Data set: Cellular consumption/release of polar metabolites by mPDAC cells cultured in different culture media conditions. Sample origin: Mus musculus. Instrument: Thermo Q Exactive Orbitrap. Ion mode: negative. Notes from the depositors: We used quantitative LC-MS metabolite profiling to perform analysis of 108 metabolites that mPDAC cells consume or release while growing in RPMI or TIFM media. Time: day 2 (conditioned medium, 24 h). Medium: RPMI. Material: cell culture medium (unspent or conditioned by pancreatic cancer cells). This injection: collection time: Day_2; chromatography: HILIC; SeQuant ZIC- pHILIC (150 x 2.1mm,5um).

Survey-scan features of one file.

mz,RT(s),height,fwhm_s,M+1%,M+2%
94.981,21,4.1e6,5,0,-
104.000,21,7.6e5,15,-,-
96.970,23,5.8e5,13,-,-
100.986,24,4.6e5,35,-,-
104.000,32,7.9e5,11,-,-
116.929,38,8.9e5,26,-,-
104.000,40,8.4e5,5,-,-
104.000,43,8.3e5,16,-,-
96.970,43,5.7e5,17,-,-
96.970,51,5.5e5,11,-,-
100.986,55,4.3e5,11,-,-
94.981,58,4.2e6,27,-,-
100.986,58,4.7e5,5,-,-
96.970,70,5.4e5,15,-,-
94.981,76,4.3e6,17,-,-
116.929,77,8.1e5,21,-,-
96.970,78,5.4e5,10,-,-
100.986,92,4.5e5,12,-,-
116.929,103,8.4e5,18,-,-
94.981,104,4.6e6,27,-,-
104.000,104,1.1e6,56,-,-
96.970,104,6.4e5,22,-,-
885.708,110,3.1e5,21,-,-
776.635,110,2.8e5,22,-,-
697.299,112,1.1e6,13,47,15
489.281,112,5.6e5,13,28,-
798.641,112,5.4e5,20,-,-
535.286,112,5.2e5,10,31,-
856.675,112,2.4e5,21,-,-
884.698,113,1.2e6,19,-,-
473.286,113,1.0e6,12,34,-
777.639,113,1.0e6,18,-,-
886.714,113,9.1e5,19,-,-
882.682,113,7.4e5,14,54,-
311.298,113,5.7e5,16,25,-
876.673,113,5.0e5,20,-,-
384.315,113,4.7e5,15,26,-
655.428,113,4.4e5,13,45,-
283.281,113,4.3e5,15,-,-
400.310,113,4.0e5,13,-,-
375.315,115,8.6e5,14,26,-
753.648,115,6.8e5,19,-,-
779.655,115,4.3e5,22,34,-
860.707,115,4.1e5,10,-,-
159.513,115,3.2e5,12,-,-
781.670,115,3.1e5,21,25,-
283.266,116,6.6e7,16,20,2
357.304,116,5.6e6,16,22,-
393.281,116,2.4e6,17,22,31
713.582,116,7.2e5,13,49,-
694.575,116,5.0e5,13,-,-
348.286,116,4.3e5,15,-,-
273.129,116,3.5e5,16,-,-
336.330,116,2.5e5,19,-,-
321.213,116,2.5e5,12,-,-
325.187,117,9.9e6,15,19,4
311.171,117,3.7e6,15,21,6
695.572,117,2.1e6,14,45,10
293.181,117,1.6e6,14,14,-
374.248,117,1.3e6,15,-,-
723.603,117,1.1e6,12,43,12
339.203,117,1.1e6,16,19,-
685.551,117,6.6e5,15,54,18
356.283,117,6.6e5,17,-,-
436.248,117,5.9e5,10,-,-
888.728,117,5.8e5,19,-,-
372.278,117,5.6e5,20,-,-
387.188,117,5.0e5,14,-,-
858.691,117,4.4e5,19,20,-
666.542,117,4.4e5,14,-,-
683.500,117,4.0e5,14,46,-
421.230,117,3.9e5,12,-,-
231.168,117,3.6e5,14,-,-
722.606,117,3.4e5,12,-,-
783.685,117,3.3e5,23,-,-
881.678,117,2.6e5,20,-,-
255.235,118,1.3e8,19,17,1
329.272,118,8.7e6,19,22,3
265.150,118,7.5e6,13,14,5
373.263,118,2.5e6,19,24,-
401.294,118,1.8e6,15,28,-
667.539,118,1.5e6,14,37,13
269.250,118,6.1e5,15,-,-
420.300,118,5.9e5,15,-,-
687.586,118,4.4e5,14,42,-
228.207,118,3.8e5,19,-,-
159.510,118,3.5e5,14,-,-
655.467,118,3.4e5,8,51,-
205.161,118,3.0e5,21,-,-
741.613,118,2.5e5,12,-,-
659.553,119,3.5e5,14,56,-
297.155,120,2.1e6,13,15,-
309.176,120,6.3e5,13,-,-
281.251,120,6.2e5,15,-,-
375.251,120,4.0e5,15,-,-
279.166,120,3.8e5,12,-,-
299.311,120,3.5e5,19,-,-
283.139,120,3.5e5,12,-,-
255.253,120,3.1e5,21,-,-
255.196,120,2.9e5,12,-,-
227.203,122,2.4e6,19,-,-
347.283,122,1.5e6,17,-,-
255.221,122,9.8e5,19,16,-
96.970,122,7.5e5,41,-,-
297.295,122,7.0e5,15,-,-
295.280,122,6.2e5,15,-,-
269.124,122,5.0e5,13,-,-
253.219,122,2.7e5,14,-,-
353.203,122,2.7e5,15,-,-
365.249,123,1.3e6,22,21,34
255.246,123,5.1e5,19,-,-
271.289,123,2.8e5,13,-,-
98.968,123,2.7e5,115,-,-
241.219,124,3.1e5,17,-,-
429.198,124,2.5e5,24,33,-
248.082,126,4.6e5,16,-,-
94.981,129,4.1e6,17,-,-
353.052,129,4.6e5,12,27,-
498.293,132,2.9e5,15,34,-
217.054,133,1.8e6,11,7,-
220.064,133,6.5e5,11,-,-
157.125,133,5.2e5,9,10,-
216.058,133,5.2e5,11,-,-
249.034,134,2.7e5,11,25,-
230.999,136,2.5e5,11,-,-
148.954,139,2.5e5,9,-,-
391.288,144,1.2e6,14,27,4
187.008,146,2.0e6,10,7,4
84.010,146,6.4e5,7,-,-
188.953,151,3.7e5,7,6,69
207.014,151,2.4e5,10,11,-
129.057,152,1.5e7,10,6,1
182.047,152,2.7e5,10,9,-
94.981,156,4.3e6,26,0,3
100.986,156,5.2e5,8,-,-
116.929,157,1.1e6,35,-,-
84.010,157,1.1e6,14,-,-
172.959,158,1.0e6,40,-,-
100.987,161,4.2e5,11,-,-
96.970,165,4.6e5,6,-,-
84.010,167,1.0e6,12,-,-
172.993,167,4.6e5,12,-,-
149.002,167,2.7e5,16,-,-
371.063,174,7.3e5,17,20,4
94.981,175,4.2e6,23,-,-
84.010,176,9.3e5,5,-,-
96.970,176,4.7e5,15,-,-
94.981,182,4.1e6,16,-,-
75.009,184,1.8e6,4,-,-
84.010,185,1.1e6,15,-,-
96.970,186,4.5e5,10,-,-
75.009,189,8.2e6,10,-,-
116.929,190,7.5e5,29,-,-
100.986,190,4.5e5,8,-,-
104.000,191,1.4e6,71,-,-
75.009,192,1.3e7,6,2,-
75.009,198,1.7e7,5,2,1
75.009,202,1.7e7,10,2,1
108.997,208,2.4e5,19,-,-
147.013,209,3.0e5,6,-,-
371.062,210,2.2e6,7,21,4
237.126,210,7.6e5,14,11,-
135.972,210,5.3e5,17,-,-
115.041,210,5.3e5,5,3,-
139.065,210,3.8e5,6,-,-
127.062,212,1.1e6,5,-,-
121.042,212,1.1e6,6,5,-
94.981,213,3.9e6,10,-,-
123.903,213,3.2e5,8,-,-
178.052,213,2.6e5,8,13,-
121.030,215,7.4e5,8,8,-
100.986,215,4.1e5,5,-,-
75.009,216,9.6e6,5,-,-
94.981,219,4.1e6,6,0,-
123.903,219,5.1e5,16,-,-
100.986,219,4.5e5,18,-,-
96.970,219,4.5e5,23,-,-
105.937,219,3.3e5,18,-,-
94.981,221,4.0e6,5,-,-
84.010,221,8.3e5,20,-,-
353.052,224,4.9e6,17,21,4
527.018,224,4.0e5,17,31,-
186.115,226,2.5e5,12,8,-
124.992,227,2.5e5,5,-,-
94.981,228,4.3e6,8,-,-
124.992,231,4.6e5,7,-,-
104.000,232,1.3e6,19,-,-
96.970,233,4.4e5,6,-,-
94.981,234,4.2e6,4,-,-
183.068,237,1.4e6,13,10,-
116.929,243,7.3e5,10,-,-
100.986,243,4.7e5,17,-,-
96.970,243,4.4e5,10,-,-
94.981,244,4.5e6,37,-,-
168.068,245,8.5e5,13,7,-
96.971,245,4.0e5,8,-,-
137.037,250,1.0e6,12,6,-
116.929,251,7.7e5,12,-,-
96.970,255,4.4e5,4,-,-
116.929,261,7.2e5,8,-,-
96.970,265,4.1e5,10,-,-
100.986,266,4.9e5,12,-,-
96.970,269,4.1e5,6,-,-
116.929,272,7.2e5,8,-,-
96.970,273,4.3e5,6,-,-
100.986,277,5.2e5,7,-,-
242.015,278,2.7e5,16,11,5
94.981,280,4.5e6,8,-,-
116.929,280,7.3e5,25,-,-
104.000,283,1.4e6,62,-,-
87.009,283,1.3e6,4,-,-
75.009,284,3.5e5,17,-,-
94.981,285,4.6e6,10,-,-
133.051,285,2.5e5,15,7,-
87.009,290,9.3e6,10,-,-
178.052,291,4.9e5,15,-,-
87.009,297,8.4e6,8,3,-
110.977,297,3.3e5,6,-,-
94.981,300,4.9e6,7,0,-
100.986,300,4.5e5,5,-,-
110.977,302,4.5e5,5,-,-
84.010,303,9.2e5,75,-,-
94.981,306,4.8e6,6,-,-
115.071,311,5.2e5,8,5,-
116.929,312,6.7e5,26,-,-
218.105,312,5.8e5,18,10,-
227.135,312,2.7e5,18,-,-
100.986,315,4.9e5,26,-,-
82.955,315,3.8e5,5,-,-
82.955,321,6.2e5,10,-,-
256.921,321,4.6e5,13,-,-
96.970,323,4.2e5,11,-,-
164.073,326,4.4e6,17,-,-
338.040,326,4.2e5,18,15,6
94.981,329,5.3e6,23,-,-
165.076,330,4.3e5,16,-,-
84.010,332,1.0e6,28,-,-
96.970,339,4.0e5,12,-,-
94.981,341,5.8e6,20,-,-
116.929,343,7.4e5,40,-,-
195.907,344,3.6e5,152,-,-
148.072,345,1.3e6,17,-,-
94.051,347,1.9e6,10,-,-
322.039,347,3.1e5,16,-,-
194.907,348,2.6e6,152,-,-
120.047,348,2.7e5,14,-,-
104.000,349,1.5e6,48,-,-
107.054,349,1.3e6,16,-,-
84.010,349,1.2e6,12,-,-
292.142,349,8.3e5,25,14,-
272.885,349,6.9e5,149,-,-
100.986,349,4.6e5,54,-,-
126.021,349,2.7e5,14,9,-
343.075,349,2.7e5,30,23,-
89.025,355,2.4e6,4,-,-
130.088,355,9.5e5,5,-,-
140.049,355,5.7e5,16,-,-
172.959,356,1.2e6,78,-,-
104.000,357,1.4e6,8,-,-
92.035,359,6.6e6,5,-,-
94.981,359,5.8e6,17,-,-
84.010,359,1.2e6,23,-,-
89.025,361,3.5e7,5,-,-
103.016,363,2.5e5,12,-,-
130.088,365,2.1e7,6,-,-
304.055,365,3.5e5,13,10,-
270.977,365,3.4e5,13,-,-
366.966,365,2.5e5,12,24,-
89.025,366,7.5e7,6,-,-
221.014,366,4.2e5,13,-,-
224.024,366,2.7e5,6,-,-
288.988,367,6.2e5,12,-,-
89.022,368,7.0e5,14,-,-
89.022,368,6.3e5,6,-,-
89.021,368,3.1e5,7,-,-
89.036,368,2.5e5,5,-,-
130.088,369,2.6e7,9,5,-
94.981,369,6.2e6,22,-,-
89.028,369,8.5e5,18,-,-
96.970,369,4.7e5,43,-,-
89.029,370,4.0e5,19,-,-
187.043,372,1.8e7,14,6,1
190.053,372,1.2e7,14,3,1
186.047,372,4.4e6,14,8,25
189.057,372,2.9e6,14,3,13
193.064,372,1.9e6,14,-,-
91.032,372,6.1e5,18,-,-
192.067,372,4.6e5,14,-,-
89.030,372,3.3e5,6,-,-
92.035,373,4.5e7,12,0,-
115.021,373,4.7e5,19,-,-
90.028,374,3.6e6,19,14,12
133.032,374,3.5e5,20,-,-
89.025,375,1.2e8,19,0,-
92.038,375,3.7e5,11,-,-
92.035,380,4.3e7,11,-,-
236.955,380,2.4e5,33,26,-
146.967,381,2.2e6,11,-,-
84.010,385,1.3e6,13,-,-
94.981,386,6.3e6,10,-,-
146.967,386,2.5e6,8,-,-
123.990,386,7.6e5,20,-,-
89.025,387,3.1e7,7,-,-
235.955,387,2.6e6,31,-,-
313.933,388,3.6e5,32,-,-
130.088,394,2.1e7,8,-,-
84.010,395,1.5e6,11,-,-
89.025,397,7.2e6,12,-,-
131.092,398,1.4e6,14,3,-
128.036,399,3.0e6,5,-,-
94.981,402,6.9e6,14,-,-
172.959,402,8.3e5,25,-,-
271.064,402,8.1e5,15,11,-
95.981,402,2.8e5,238,-,-
96.970,404,4.2e5,7,-,-
84.010,405,1.6e6,15,-,-
89.025,407,3.1e6,11,-,-
96.970,407,4.4e5,10,-,-
128.030,408,2.5e5,14,-,-
92.035,410,1.1e6,11,-,-
148.045,411,3.6e6,8,-,-
203.084,416,6.6e5,18,15,-
128.031,416,4.5e5,11,-,-
104.000,417,1.5e6,21,-,-
133.053,419,1.2e7,12,-,-
303.003,420,2.6e5,41,-,-
155.011,427,2.9e5,27,-,-
133.053,430,2.1e7,11,-,-
128.031,430,8.5e5,19,-,-
262.096,430,6.5e5,19,-,-
128.040,430,5.8e5,21,-,-
129.033,430,3.3e5,20,-,-
128.043,430,3.2e5,23,-,-
279.062,431,2.7e5,21,18,-
128.036,432,1.1e8,21,5,1
257.080,432,1.7e6,19,13,2
227.962,432,2.6e5,24,-,-
132.050,433,6.5e5,21,-,-
91.004,435,6.6e6,11,-,-
128.032,435,8.1e5,17,-,-
278.126,435,3.2e5,13,16,-
302.003,439,2.9e6,41,-,-
307.020,439,5.0e5,41,-,-
379.981,441,2.9e5,45,17,-
91.004,442,8.3e6,7,2,1
140.987,442,8.8e5,30,-,-
195.907,442,2.8e5,81,-,-
194.907,443,1.9e6,81,-,-
89.025,444,1.1e6,29,-,-
218.965,444,3.1e5,13,-,-
91.004,445,8.1e6,7,-,-
144.031,445,1.1e6,7,5,-
146.047,445,6.5e5,8,4,-
239.061,445,4.3e5,8,7,4
272.885,449,4.5e5,80,-,-
197.105,449,3.0e5,20,-,-
84.010,451,1.9e6,7,-,-
100.986,451,3.6e5,5,-,-
117.076,460,4.9e6,14,2,-
128.073,460,6.6e5,12,6,-
95.981,461,3.5e5,24,-,-
116.072,462,8.8e7,12,0,-
94.981,462,8.7e6,19,-,-
235.955,462,6.8e5,35,-,-
237.126,462,6.3e5,32,12,-
208.936,462,3.5e5,14,-,-
276.111,464,9.4e5,14,15,1
290.039,464,4.6e5,24,-,-
450.078,466,2.8e5,13,20,-
151.027,467,4.5e5,13,6,-
116.069,467,3.8e5,5,-,-
76.971,472,2.4e5,23,-,-
100.986,473,4.4e5,55,-,-
232.926,474,4.0e5,35,-,-
172.959,475,3.3e6,36,-,-
173.959,476,3.2e5,35,15,-
181.102,479,4.9e5,9,-,-
104.000,480,1.8e6,49,-,-
156.079,481,2.6e7,5,-,-
114.057,481,7.3e6,13,5,-
119.074,481,2.6e6,13,-,-
84.010,481,2.5e6,13,-,-
271.143,483,4.8e5,11,6,-
218.054,486,2.4e5,21,-,-
156.079,487,1.2e8,7,0,-
256.005,487,5.2e5,20,-,-
260.053,488,1.6e6,20,-,-
219.075,488,1.5e6,20,-,-
182.076,488,1.2e6,16,-,-
319.152,488,8.7e5,14,-,-
92.035,488,5.0e5,19,-,-
478.238,488,3.9e5,12,-,-
105.039,488,2.9e5,15,-,-
179.058,488,2.8e5,13,-,-
399.129,488,2.5e5,20,-,-
285.123,488,2.4e5,21,-,-
321.151,489,6.1e7,14,1,2
320.156,489,1.4e7,14,-,-
192.056,489,3.2e6,16,-,-
178.061,489,6.8e5,18,-,-
